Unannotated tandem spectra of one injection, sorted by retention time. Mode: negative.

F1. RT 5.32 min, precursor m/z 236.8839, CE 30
76.1011 : 0.027
96.9602 : 0.131
116.9285 : 0.208
156.9266 : 0.765
157.9267 : 0.032
201.0722 : 0.039
202.0414 : 0.025
202.0552 : 0.047
202.0788 : 1.000
202.1021 : 0.052
203.0861 : 0.465
236.8840 : 0.713

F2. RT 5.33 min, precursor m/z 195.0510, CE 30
96.9601 : 1.000
176.8954 : 0.045

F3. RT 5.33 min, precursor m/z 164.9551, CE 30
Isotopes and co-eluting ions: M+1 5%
44.9872 : 0.010
75.9665 : 0.010
78.9590 : 0.012
85.1204 : 0.010
98.9633 : 0.193
121.0297 : 0.214
147.0455 : 0.029
149.0094 : 0.026
164.9550 : 1.000

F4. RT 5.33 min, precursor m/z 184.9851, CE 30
56.9727 : 0.027
78.9592 : 0.050
96.9695 : 0.063
113.9647 : 0.026
114.9581 : 1.000

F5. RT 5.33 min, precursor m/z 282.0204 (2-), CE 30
74.0247 : 0.161
78.9591 : 0.625
96.9696 : 0.602
97.0407 : 0.068
99.0565 : 0.105
100.0038 : 0.132
105.9967 : 0.083
111.0200 : 0.955
127.0510 : 0.110
128.0352 : 0.354
140.0720 : 0.089
143.0462 : 0.447
150.9805 : 0.094
155.0823 : 0.120
158.9254 : 0.138
165.0669 : 0.095
179.0464 : 0.094
183.0773 : 0.139
202.0788 : 0.544
203.0864 : 0.271
210.0878 : 0.103
227.0671 : 0.081
241.0119 : 1.000
254.0780 : 0.083
259.0228 : 0.061
272.0884 : 0.151
280.0230 : 0.144
320.9788 : 0.181

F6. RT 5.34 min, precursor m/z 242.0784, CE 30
78.9590 : 0.152
82.8770 : 0.031
93.0181 : 0.091
96.9698 : 0.051
126.0562 : 0.042
128.0358 : 0.049
141.0665 : 0.038
163.0258 : 0.053
198.1149 : 0.107
201.0715 : 0.079
202.0788 : 1.000
202.1022 : 0.057
203.0866 : 0.519
225.0257 : 0.068

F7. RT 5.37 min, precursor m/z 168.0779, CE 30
78.9590 : 1.000
96.9695 : 0.305

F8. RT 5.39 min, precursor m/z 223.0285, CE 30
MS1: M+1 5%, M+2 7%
78.9589 : 0.082
102.9703 : 0.028
113.0359 : 0.036
126.0560 : 0.088
179.0460 : 0.032
179.9970 : 0.035
201.0704 : 0.075
202.0788 : 0.927
202.9792 : 0.030
203.0862 : 0.440
223.0284 : 1.000

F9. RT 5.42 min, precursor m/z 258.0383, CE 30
74.0248 : 0.037
78.9592 : 0.090
96.9697 : 0.099
171.0065 : 0.058
201.0709 : 0.076
202.0788 : 1.000
203.0862 : 0.475
213.0513 : 0.036
226.1220 : 0.031

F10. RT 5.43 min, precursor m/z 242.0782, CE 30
78.9590 : 0.051
79.8831 : 0.025
93.0181 : 0.041
96.9696 : 0.125
117.8722 : 0.027
126.0555 : 0.037
141.0662 : 0.037
198.1137 : 0.074
201.0709 : 0.062
202.0788 : 1.000
203.0860 : 0.473
208.7870 : 0.025
225.0262 : 0.037

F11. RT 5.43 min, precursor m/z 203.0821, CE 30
60.2890 : 0.451
201.0704 : 1.000

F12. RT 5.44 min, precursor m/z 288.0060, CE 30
74.0246 : 0.023
77.0395 : 0.023
78.9591 : 0.259
102.9704 : 0.140
156.9364 : 0.734
157.9373 : 0.033
160.0067 : 0.023
171.0076 : 0.041
174.0081 : 0.045
192.0200 : 0.027
198.9581 : 1.000
199.9583 : 0.044
201.0717 : 0.027
202.0788 : 0.733
203.0863 : 0.356
269.9942 : 0.022

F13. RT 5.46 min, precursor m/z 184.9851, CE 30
56.9727 : 0.021
78.9591 : 0.051
96.9694 : 0.058
113.9647 : 0.030
114.9582 : 1.000

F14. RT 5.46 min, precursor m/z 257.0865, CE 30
78.9590 : 0.292
80.9644 : 0.034
96.9696 : 0.309
100.0042 : 0.034
113.0357 : 0.033
131.0472 : 0.050
171.0077 : 0.066
201.0722 : 0.074
202.0788 : 1.000
203.0862 : 0.498

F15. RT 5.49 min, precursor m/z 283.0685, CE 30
57.9757 : 0.021
72.9930 : 0.024
74.0248 : 0.028
96.9696 : 0.048
99.0564 : 0.032
100.0040 : 0.040
128.0355 : 0.041
143.0466 : 0.058
201.0707 : 0.064
202.0788 : 1.000
203.0509 : 0.020
203.0862 : 0.503

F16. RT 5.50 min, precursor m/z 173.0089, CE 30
85.0296 : 0.032
111.0087 : 0.028
154.9474 : 1.000
155.9472 : 0.069

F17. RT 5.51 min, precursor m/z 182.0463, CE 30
78.9590 : 0.114
112.9611 : 1.000

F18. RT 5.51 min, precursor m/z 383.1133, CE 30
78.9590 : 0.206
96.9698 : 0.099
134.0472 : 0.510
158.9263 : 0.031
201.0707 : 0.081
202.0788 : 1.000
203.0863 : 0.566
372.2701 : 0.027

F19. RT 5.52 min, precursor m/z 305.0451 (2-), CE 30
74.0247 : 0.460
99.0564 : 0.194
100.0040 : 0.233
105.9967 : 0.147
125.0359 : 0.225
127.0513 : 0.169
128.0353 : 0.751
140.0718 : 0.139
143.0462 : 1.000
153.0668 : 0.155
155.0824 : 0.317
160.0073 : 0.515
165.0669 : 0.500
179.0461 : 0.281
181.0619 : 0.248
183.0774 : 0.169
196.0252 : 0.123
202.0788 : 0.363
203.0856 : 0.152
209.0569 : 0.260
210.0882 : 0.236
224.0674 : 0.145
225.0517 : 0.886
227.0666 : 0.124
253.0464 : 0.788
254.0788 : 0.164
271.0572 : 0.139
272.0891 : 0.248

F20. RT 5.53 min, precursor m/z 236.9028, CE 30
78.9590 : 0.456
116.9287 : 0.051
138.9803 : 0.098
140.0115 : 0.015
156.9373 : 0.012
180.0068 : 0.010
189.1216 : 0.011
201.0703 : 0.021
202.0788 : 0.380
203.0858 : 0.174
218.8917 : 0.132
236.9025 : 1.000

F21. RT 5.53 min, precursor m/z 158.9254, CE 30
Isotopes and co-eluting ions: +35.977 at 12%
78.9590 : 0.537
132.0320 : 0.029
133.0274 : 0.059
158.9256 : 1.000

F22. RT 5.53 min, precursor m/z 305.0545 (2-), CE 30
74.0247 : 0.419
97.0406 : 0.107
99.0562 : 0.207
100.0040 : 0.221
105.9968 : 0.152
125.0357 : 0.189
127.0511 : 0.168
128.0352 : 0.741
143.0461 : 1.000
153.0670 : 0.119
155.0826 : 0.262
160.0073 : 0.329
165.0667 : 0.323
175.0185 : 0.108
179.0460 : 0.292
181.0618 : 0.237
183.0775 : 0.134
196.0253 : 0.108
202.0788 : 0.369
203.0858 : 0.179
209.0567 : 0.212
210.0883 : 0.240
225.0515 : 0.632
227.0668 : 0.109
253.0464 : 0.626
254.0787 : 0.158
271.0569 : 0.116
272.0887 : 0.271

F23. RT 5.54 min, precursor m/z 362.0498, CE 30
78.9591 : 0.056
96.9698 : 0.079
116.9608 : 0.027
149.9963 : 0.024
201.0704 : 0.047
202.0788 : 1.000
203.0856 : 0.456
207.8903 : 0.030
242.1027 : 0.027
299.8856 : 0.031
339.9264 : 0.030

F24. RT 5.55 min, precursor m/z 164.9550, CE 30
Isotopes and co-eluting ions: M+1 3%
72.0090 : 0.011
78.9590 : 0.022
96.9689 : 0.010
98.9632 : 0.196
121.0294 : 0.075
123.0310 : 0.015
137.9409 : 0.012
147.0450 : 0.018
149.0095 : 0.026
164.9549 : 1.000

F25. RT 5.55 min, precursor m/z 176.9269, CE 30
78.9590 : 1.000
96.9696 : 0.081
158.9135 : 0.033
158.9277 : 0.239

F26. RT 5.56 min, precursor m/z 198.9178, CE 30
72.0091 : 0.059
78.9590 : 1.000
96.9695 : 0.056
125.0164 : 0.038
137.0163 : 0.033
179.8845 : 0.034
180.8839 : 0.022
181.0061 : 0.090
183.0037 : 0.022

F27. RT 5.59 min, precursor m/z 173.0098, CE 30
85.0304 : 0.061
111.0090 : 0.074
154.9474 : 1.000
155.9473 : 0.060
170.1569 : 0.061

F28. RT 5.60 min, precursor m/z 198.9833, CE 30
72.0090 : 0.068
78.9590 : 1.000
96.9696 : 0.034
125.0165 : 0.034
137.0163 : 0.036
181.0062 : 0.105
183.0034 : 0.023
198.9830 : 0.023

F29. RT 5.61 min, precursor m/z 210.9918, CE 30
78.9590 : 0.458
80.9651 : 0.528
85.0295 : 0.095
96.9698 : 0.026
148.1143 : 0.031
167.0020 : 0.099
201.0705 : 0.062
202.0788 : 1.000
202.9760 : 0.031
203.0865 : 0.512

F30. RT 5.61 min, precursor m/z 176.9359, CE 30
78.9590 : 1.000
158.9258 : 0.319
176.9363 : 0.267

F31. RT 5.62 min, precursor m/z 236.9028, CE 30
78.9591 : 0.324
138.9802 : 0.023
201.0699 : 0.021
202.0788 : 0.267
203.0865 : 0.133
218.8921 : 0.112
236.9028 : 1.000

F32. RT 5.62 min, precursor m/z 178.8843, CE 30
78.9590 : 1.000
79.9634 : 0.052
80.9632 : 0.403
87.0089 : 0.039
96.9695 : 0.053
158.9258 : 0.034
159.9295 : 0.027
160.9121 : 0.059
160.9300 : 0.172
161.0457 : 0.049
178.8841 : 0.295

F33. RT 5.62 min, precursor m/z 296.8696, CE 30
78.9592 : 0.056
96.9700 : 0.021
120.0840 : 0.021
158.9257 : 0.027
176.9363 : 0.213
201.0718 : 0.079
202.0788 : 1.000
203.0863 : 0.498
260.8596 : 0.022
278.8589 : 0.290
296.8699 : 0.403

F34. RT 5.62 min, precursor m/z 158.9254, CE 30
71.0140 : 0.012
78.9590 : 0.440
132.0319 : 0.012
133.0268 : 0.027
158.9255 : 1.000

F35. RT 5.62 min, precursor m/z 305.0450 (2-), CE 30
74.0247 : 0.235
99.0565 : 0.095
100.0040 : 0.132
125.0358 : 0.121
127.0515 : 0.101
128.0352 : 0.363
140.0715 : 0.080
143.0462 : 0.457
151.0515 : 0.074
153.0672 : 0.070
155.0826 : 0.175
160.0072 : 0.324
165.0667 : 0.314
179.0461 : 0.149
181.0614 : 0.150
183.0782 : 0.079
202.0788 : 1.000
203.0865 : 0.453
209.0561 : 0.138
210.0877 : 0.104
224.0678 : 0.075
225.0517 : 0.490
227.0674 : 0.068
253.0464 : 0.508
254.0783 : 0.088
271.0579 : 0.080
272.0892 : 0.123
305.0454 : 0.102

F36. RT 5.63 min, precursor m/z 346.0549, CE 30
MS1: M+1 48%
78.9590 : 0.117
96.9697 : 0.064
201.0710 : 0.064
202.0788 : 1.000
203.0858 : 0.475

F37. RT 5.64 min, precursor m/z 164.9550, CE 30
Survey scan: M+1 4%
78.9590 : 0.011
90.0507 : 0.009
98.9632 : 0.216
120.9692 : 0.017
121.0293 : 0.065
137.9396 : 0.017
147.0450 : 0.035
149.0095 : 0.025
164.9549 : 1.000

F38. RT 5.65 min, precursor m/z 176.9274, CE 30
78.9591 : 1.000
158.9260 : 0.287

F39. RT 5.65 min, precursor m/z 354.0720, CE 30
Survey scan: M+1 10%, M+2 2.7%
78.9591 : 0.079
96.9697 : 1.000
202.0788 : 0.021
242.0802 : 0.021

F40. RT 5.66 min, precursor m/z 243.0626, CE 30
55.0137 : 0.022
78.9590 : 0.672
84.0082 : 0.022
96.9697 : 0.076
143.0471 : 0.027
152.9958 : 0.275
154.0000 : 0.032
168.0430 : 0.925
169.0233 : 0.021
169.0469 : 0.105
171.0063 : 0.096
201.0707 : 0.066
202.0788 : 1.000
203.0860 : 0.505

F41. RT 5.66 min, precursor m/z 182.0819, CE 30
54.9756 : 0.031
78.9589 : 0.337
112.9611 : 1.000
152.9960 : 0.034

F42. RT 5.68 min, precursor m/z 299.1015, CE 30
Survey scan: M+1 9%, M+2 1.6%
78.9592 : 0.056
125.0012 : 0.025
152.9959 : 0.100
168.0431 : 0.199
171.0061 : 0.056
201.0719 : 0.023
202.0788 : 0.402
203.0862 : 0.210
242.0800 : 1.000
243.0842 : 0.045
282.9948 : 0.074

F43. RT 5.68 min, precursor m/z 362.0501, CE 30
78.9591 : 0.164
104.0357 : 0.056
171.0063 : 0.155
201.0723 : 0.053
202.0788 : 1.000
202.1023 : 0.056
203.0865 : 0.454
292.0248 : 0.027

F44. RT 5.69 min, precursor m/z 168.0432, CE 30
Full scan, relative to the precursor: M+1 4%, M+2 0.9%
78.9590 : 1.000
168.0432 : 0.060

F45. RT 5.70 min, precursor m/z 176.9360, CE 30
78.9590 : 1.000
158.9255 : 0.301
176.9361 : 0.251

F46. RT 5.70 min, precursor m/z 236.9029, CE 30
64.9578 : 0.014
78.9591 : 0.380
116.9284 : 0.044
138.9800 : 0.028
194.9685 : 0.011
201.0715 : 0.020
202.0553 : 0.024
202.0788 : 0.372
203.0870 : 0.168
218.8920 : 0.124
236.9027 : 1.000

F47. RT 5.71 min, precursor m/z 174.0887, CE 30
78.9591 : 1.000
131.0827 : 0.071
156.9372 : 0.021

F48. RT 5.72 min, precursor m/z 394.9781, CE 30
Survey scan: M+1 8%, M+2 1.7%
78.9590 : 0.261
96.9696 : 0.075
120.9696 : 0.082
138.9808 : 0.023
158.9253 : 0.238
192.9911 : 0.027
200.9358 : 0.218
202.0788 : 0.332
203.0862 : 0.182
218.9465 : 1.000
236.9794 : 0.025
254.9916 : 0.272
296.8691 : 0.197

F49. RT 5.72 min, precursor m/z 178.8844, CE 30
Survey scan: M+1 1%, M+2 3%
51.9066 : 0.022
78.9590 : 1.000
80.9634 : 0.059
85.0296 : 0.020
87.0088 : 0.049
136.0265 : 0.021
160.9298 : 0.042
161.0464 : 0.047
178.8845 : 0.649

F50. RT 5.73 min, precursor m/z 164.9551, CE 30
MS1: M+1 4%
72.0090 : 0.009
75.0087 : 0.008
78.9590 : 0.035
96.9699 : 0.015
97.9694 : 0.009
98.9632 : 0.190
120.9697 : 0.007
121.0294 : 0.108
123.0312 : 0.010
137.9404 : 0.009
147.0449 : 0.021
149.0097 : 0.029
164.9548 : 1.000

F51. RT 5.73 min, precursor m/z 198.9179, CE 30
72.0091 : 0.116
78.9590 : 1.000
96.9695 : 0.094
125.0163 : 0.065
137.0160 : 0.046
179.8845 : 0.072
179.9842 : 0.020
180.8832 : 0.055
181.0062 : 0.198
182.0099 : 0.033
183.0032 : 0.032

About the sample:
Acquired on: Thermo Orbitrap Exploris 120
Study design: Untargeted metabolomics of wild-type and CRISPR TIGAR-knockout HT-29 Cl.16E goblet-like colon cells grown in bicarbonate-free DMEM with dialyzed serum. The design compares knockout with wild type, three biological replicates each, to see effects on the pentose phosphate pathway.
Sample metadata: run type: pooled QC; chromatography: HILIC; ACQUITY UPLC BEH Amide (150 x 2.1 mm, 1.7 μm); material: Tumor cells
Data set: Comparative Untargeted Metabolomics of TIGAR-Knockout and Control HT29 CL.16E Cells
